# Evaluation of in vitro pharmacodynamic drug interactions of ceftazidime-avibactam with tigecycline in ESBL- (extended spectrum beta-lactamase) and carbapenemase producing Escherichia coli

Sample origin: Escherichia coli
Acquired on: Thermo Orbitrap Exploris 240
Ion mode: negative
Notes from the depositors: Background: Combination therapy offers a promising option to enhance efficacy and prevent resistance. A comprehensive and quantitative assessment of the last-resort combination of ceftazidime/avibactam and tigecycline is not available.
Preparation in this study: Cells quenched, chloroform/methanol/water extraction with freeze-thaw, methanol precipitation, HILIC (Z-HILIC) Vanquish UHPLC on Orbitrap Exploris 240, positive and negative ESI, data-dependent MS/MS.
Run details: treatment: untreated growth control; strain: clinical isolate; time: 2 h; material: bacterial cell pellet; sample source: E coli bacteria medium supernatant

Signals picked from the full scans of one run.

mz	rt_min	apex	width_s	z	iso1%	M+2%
618.0850	12.75	6.3e5	5	1	20	5
168.9814	12.75	1.1e5	7	-	-	-
155.0019	12.76	5.4e5	4	-	-	-
259.0224	12.76	2.5e5	7	1	8	-
273.8831	12.78	9.3e4	38	-	-	-
322.0447	12.79	5.1e5	6	1	9	-
133.0143	12.79	5.0e5	5	-	-	-
350.8609	12.81	7.4e4	25	-	-	-
269.0127	12.83	2.4e5	15	-	-	-
284.9867	12.83	9.2e4	15	-	-	-
61.0182	12.84	2.0e6	3	-	-	-
155.0019	12.84	5.3e5	4	-	-	-
124.0197	12.84	1.8e5	6	-	-	-
366.9901	12.84	1.2e5	11	-	-	-
246.0337	12.84	9.0e4	12	-	-	-
246.0275	12.85	2.0e5	12	-	-	-
219.0623	12.86	2.1e5	5	1	10	-
261.0381	12.86	2.1e5	6	1	8	-
248.0302	12.86	7.4e4	11	-	-	-
96.9697	12.87	1.1e6	5	-	-	-
155.0018	12.88	5.2e5	2	-	-	-
338.5444	12.92	1.1e6	5	1	5	-
678.0947	12.92	3.4e5	6	1	23	-
339.0462	12.92	2.2e5	6	2	27	-
61.0181	12.93	1.9e6	4	-	-	-
156.9910	12.93	4.4e5	41	-	-	-
71.0139	12.93	2.9e5	3	-	-	-
259.0224	12.95	3.1e5	6	1	9	-
115.0037	12.96	1.1e6	5	1	4	-
71.0139	12.96	3.5e5	3	-	-	-
187.0249	12.96	8.0e4	7	-	-	-
179.0382	12.97	1.6e5	11	-	-	-
155.0019	12.98	5.4e5	4	-	-	-
146.9660	12.98	4.8e5	3	-	-	-
314.9305	12.99	8.8e4	68	-	-	-
289.0331	13.00	2.6e5	6	1	9	-
61.0181	13.02	1.8e6	3	-	-	-
155.0018	13.03	5.3e5	2	-	-	-
155.0019	13.07	5.9e5	3	-	-	-
189.0518	13.07	3.5e5	3	1	11	-
